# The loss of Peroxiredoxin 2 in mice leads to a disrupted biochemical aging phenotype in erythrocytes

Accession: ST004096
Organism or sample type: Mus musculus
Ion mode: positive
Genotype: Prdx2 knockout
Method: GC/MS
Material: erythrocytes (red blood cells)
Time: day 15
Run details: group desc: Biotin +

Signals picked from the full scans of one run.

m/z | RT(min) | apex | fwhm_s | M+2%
68.3 | 9.72 | 1.4e5 | 1 | -
111.2 | 9.72 | 1.1e5 | 1 | -
87.1 | 9.72 | 9.6e4 | 2 | -
229.2 | 9.72 | 9.2e4 | 1 | -
85.9 | 9.72 | 8.5e4 | 2 | -
91.1 | 9.72 | 7.7e4 | 1 | -
107.0 | 9.72 | 6.2e4 | 1 | -
92.9 | 9.72 | 8.7e4 | 2 | -
60.3 | 9.72 | 6.3e4 | 2 | -
161.0 | 9.72 | 5.8e4 | 1 | -
315.2 | 9.74 | 1.5e5 | 1 | -
206.3 | 9.74 | 7.6e4 | 1 | -
356.4 | 9.74 | 7.4e4 | 1 | -
193.1 | 9.74 | 7.2e4 | 3 | -
103.3 | 9.74 | 6.3e4 | 2 | -
210.8 | 9.74 | 6.1e4 | 2 | -
316.2 | 9.74 | 6.1e4 | 1 | -
221.0 | 9.74 | 8.0e4 | 1 | -
103.0 | 9.74 | 6.2e4 | 4 | -
55.2 | 9.76 | 6.6e4 | 1 | -
191.3 | 9.77 | 6.3e4 | 1 | -
206.0 | 9.78 | 7.2e4 | 1 | -
120.1 | 9.78 | 6.5e4 | 1 | -
217.2 | 9.79 | 7.0e4 | 2 | -
221.3 | 9.81 | 7.8e4 | 1 | -
346.2 | 9.82 | 9.1e4 | 2 | -
132.8 | 9.82 | 6.7e4 | 1 | -
267.2 | 9.82 | 6.6e4 | 2 | -
221.0 | 9.82 | 6.5e4 | 2 | -
332.0 | 9.83 | 1.2e5 | 1 | -
119.1 | 9.83 | 9.5e4 | 3 | -
269.2 | 9.83 | 9.1e4 | 2 | -
251.7 | 9.83 | 6.7e4 | 1 | -
268.1 | 9.83 | 6.3e4 | 2 | -
331.2 | 9.83 | 2.2e5 | 1 | -
347.4 | 9.83 | 8.9e4 | 1 | -
154.3 | 9.83 | 8.2e4 | 2 | -
195.3 | 9.83 | 6.3e4 | 2 | -
103.1 | 9.83 | 5.8e4 | 1 | -
131.1 | 9.84 | 1.4e5 | 1 | -
125.9 | 9.84 | 9.5e4 | 1 | -
209.1 | 9.84 | 9.3e4 | 2 | -
130.0 | 9.84 | 7.2e4 | 2 | -
58.9 | 9.84 | 6.4e4 | 2 | -
145.0 | 9.84 | 6.3e4 | 2 | -
142.2 | 9.84 | 6.2e4 | 1 | -
245.2 | 9.84 | 2.1e5 | 1 | 13
74.2 | 9.84 | 1.9e5 | 2 | -
72.1 | 9.84 | 1.5e5 | 1 | -
128.1 | 9.84 | 1.3e5 | 2 | -
153.9 | 9.84 | 1.2e5 | 1 | -
149.1 | 9.84 | 9.2e4 | 3 | -
133.1 | 9.84 | 9.1e4 | 3 | -
96.1 | 9.84 | 8.2e4 | 3 | -
148.2 | 9.84 | 8.1e4 | 2 | -
96.8 | 9.84 | 6.6e4 | 1 | -
76.1 | 9.84 | 6.5e4 | 2 | -
146.2 | 9.86 | 6.1e4 | 2 | -
206.4 | 9.87 | 1.3e5 | 1 | -
282.0 | 9.89 | 5.8e4 | 2 | -
96.2 | 9.90 | 7.5e4 | 4 | -
299.2 | 9.90 | 6.9e4 | 2 | -
221.1 | 9.91 | 6.8e4 | 3 | -
206.0 | 9.91 | 7.4e4 | 3 | -
76.9 | 9.92 | 9.4e4 | 6 | -
280.9 | 9.95 | 6.7e4 | 2 | -
206.5 | 9.96 | 1.1e5 | 1 | -
146.7 | 9.97 | 1.1e5 | 3 | -
66.1 | 9.97 | 7.4e4 | 1 | -
209.1 | 9.97 | 1.2e5 | 3 | -
73.9 | 9.97 | 6.6e4 | 1 | -
312.2 | 9.97 | 1.6e5 | 1 | 13
237.1 | 9.97 | 6.9e4 | 1 | -
194.2 | 9.98 | 1.1e5 | 1 | -
357.2 | 10.02 | 2.1e5 | 1 | 9
387.3 | 10.02 | 1.8e5 | 1 | 22
116.1 | 10.02 | 1.3e5 | 2 | -
174.3 | 10.02 | 1.3e5 | 2 | -
315.2 | 10.02 | 1.2e5 | 1 | 29
194.2 | 10.02 | 8.6e4 | 2 | -
210.2 | 10.03 | 2.6e5 | 1 | -
328.1 | 10.03 | 2.4e5 | 1 | -
127.0 | 10.03 | 2.4e5 | 1 | -
117.1 | 10.03 | 2.3e5 | 1 | -
238.1 | 10.03 | 2.1e5 | 1 | 22
77.0 | 10.03 | 2.1e5 | 2 | -
191.1 | 10.03 | 2.1e5 | 1 | -
223.4 | 10.03 | 1.7e5 | 2 | -
163.1 | 10.03 | 1.7e5 | 1 | -
196.2 | 10.03 | 1.7e5 | 2 | -
86.1 | 10.03 | 1.6e5 | 1 | -
90.2 | 10.03 | 1.4e5 | 1 | -
214.1 | 10.03 | 1.4e5 | 2 | -
115.1 | 10.03 | 1.4e5 | 1 | -
145.0 | 10.03 | 1.3e5 | 1 | -
190.5 | 10.03 | 1.3e5 | 2 | -
298.5 | 10.03 | 1.3e5 | 1 | -
57.1 | 10.03 | 1.3e5 | 2 | -
63.1 | 10.03 | 1.0e5 | 1 | -
297.3 | 10.03 | 9.7e4 | 2 | -
119.0 | 10.03 | 9.5e4 | 1 | -
143.2 | 10.03 | 8.9e4 | 2 | -
175.1 | 10.03 | 8.7e4 | 1 | -
198.1 | 10.03 | 7.6e4 | 2 | -
161.0 | 10.03 | 7.6e4 | 2 | -
60.2 | 10.03 | 7.4e4 | 1 | -
65.1 | 10.03 | 7.3e4 | 2 | -
169.1 | 10.03 | 7.2e4 | 1 | -
144.1 | 10.03 | 7.2e4 | 2 | -
92.1 | 10.03 | 6.5e4 | 2 | -
85.1 | 10.03 | 6.5e4 | 1 | -
189.2 | 10.03 | 6.2e4 | 1 | -
170.1 | 10.03 | 6.2e4 | 1 | -
192.1 | 10.03 | 6.2e4 | 2 | -
193.1 | 10.03 | 6.1e4 | 2 | -
58.1 | 10.03 | 2.5e5 | 1 | -
215.2 | 10.03 | 2.5e5 | 1 | -
91.1 | 10.03 | 2.5e5 | 1 | -
102.1 | 10.03 | 2.3e5 | 1 | -
89.1 | 10.03 | 2.2e5 | 1 | -
160.0 | 10.03 | 2.1e5 | 1 | -
222.8 | 10.03 | 1.9e5 | 2 | -
203.2 | 10.03 | 1.8e5 | 1 | 26
126.3 | 10.03 | 1.8e5 | 2 | -
70.1 | 10.03 | 1.6e5 | 1 | -
209.1 | 10.03 | 1.5e5 | 2 | -
134.1 | 10.03 | 1.5e5 | 2 | -
222.0 | 10.03 | 1.4e5 | 1 | -
212.1 | 10.03 | 1.4e5 | 2 | -
303.1 | 10.03 | 1.4e5 | 1 | -
55.1 | 10.03 | 1.3e5 | 1 | -
176.2 | 10.03 | 1.2e5 | 2 | -
159.1 | 10.03 | 1.1e5 | 1 | -
202.6 | 10.03 | 1.1e5 | 1 | -
129.4 | 10.03 | 1.0e5 | 1 | -
93.1 | 10.03 | 8.7e4 | 1 | -
128.9 | 10.03 | 8.5e4 | 2 | -
128.1 | 10.03 | 8.4e4 | 2 | -
118.0 | 10.03 | 8.3e4 | 1 | -
61.0 | 10.03 | 8.0e4 | 1 | -
87.1 | 10.03 | 7.4e4 | 1 | -
56.0 | 10.03 | 7.0e4 | 1 | -
204.3 | 10.03 | 6.7e4 | 2 | -
190.1 | 10.03 | 6.5e4 | 1 | -
168.3 | 10.03 | 6.3e4 | 2 | -
88.1 | 10.03 | 5.9e4 | 2 | -
71.2 | 10.04 | 2.6e5 | 2 | -
206.1 | 10.04 | 8.7e4 | 9 | -
202.0 | 10.04 | 6.9e4 | 1 | -
84.2 | 10.04 | 6.2e4 | 2 | -
209.3 | 10.06 | 7.5e4 | 2 | -
281.2 | 10.06 | 1.4e5 | 2 | -
206.7 | 10.06 | 2.2e5 | 2 | -
267.1 | 10.06 | 6.0e4 | 1 | -
282.2 | 10.06 | 5.7e4 | 1 | -
280.2 | 10.07 | 8.9e4 | 2 | -
265.1 | 10.07 | 8.2e4 | 2 | -
149.1 | 10.10 | 9.6e4 | 2 | -
241.1 | 10.11 | 1.3e5 | 1 | 12
273.1 | 10.11 | 8.3e4 | 1 | -
229.2 | 10.11 | 7.7e4 | 1 | -
258.1 | 10.11 | 7.3e4 | 1 | -
141.7 | 10.11 | 1.7e5 | 2 | -
72.0 | 10.11 | 9.8e4 | 2 | -
208.2 | 10.11 | 1.9e5 | 2 | -
216.2 | 10.11 | 7.0e4 | 1 | -
174.2 | 10.12 | 2.7e5 | 1 | 14
72.4 | 10.12 | 2.2e5 | 2 | -
200.2 | 10.12 | 7.8e4 | 1 | -
172.1 | 10.12 | 7.6e4 | 1 | -
215.4 | 10.12 | 7.2e4 | 1 | -
141.1 | 10.12 | 6.2e4 | 1 | -
59.1 | 10.12 | 5.8e4 | 1 | -
146.3 | 10.12 | 1.2e5 | 2 | -
191.1 | 10.14 | 6.3e4 | 4 | -
149.1 | 10.15 | 6.3e4 | 2 | -
157.2 | 10.16 | 9.7e4 | 1 | -
156.4 | 10.16 | 9.0e4 | 1 | -
142.2 | 10.16 | 8.9e4 | 1 | 26
256.1 | 10.16 | 8.3e4 | 1 | -
95.9 | 10.16 | 8.7e4 | 2 | -
133.0 | 10.17 | 5.8e4 | 2 | -
96.2 | 10.17 | 6.1e4 | 2 | -
191.0 | 10.19 | 7.1e4 | 2 | -
192.1 | 10.19 | 5.8e4 | 1 | -
74.6 | 10.21 | 8.9e4 | 4 | -
191.2 | 10.21 | 7.1e4 | 2 | -
191.0 | 10.23 | 6.8e4 | 4 | -
76.2 | 10.24 | 7.8e4 | 1 | -
72.2 | 10.26 | 6.1e4 | 2 | -
146.8 | 10.29 | 1.9e5 | 2 | -
221.3 | 10.29 | 7.1e4 | 1 | -
209.2 | 10.29 | 1.2e5 | 2 | -
281.1 | 10.30 | 1.3e5 | 2 | -
190.5 | 10.30 | 6.0e4 | 3 | -
193.2 | 10.31 | 6.0e4 | 1 | -
96.0 | 10.33 | 7.0e4 | 2 | -
74.1 | 10.33 | 6.6e4 | 3 | -
282.2 | 10.33 | 7.4e4 | 2 | -
145.1 | 10.33 | 6.1e4 | 2 | -
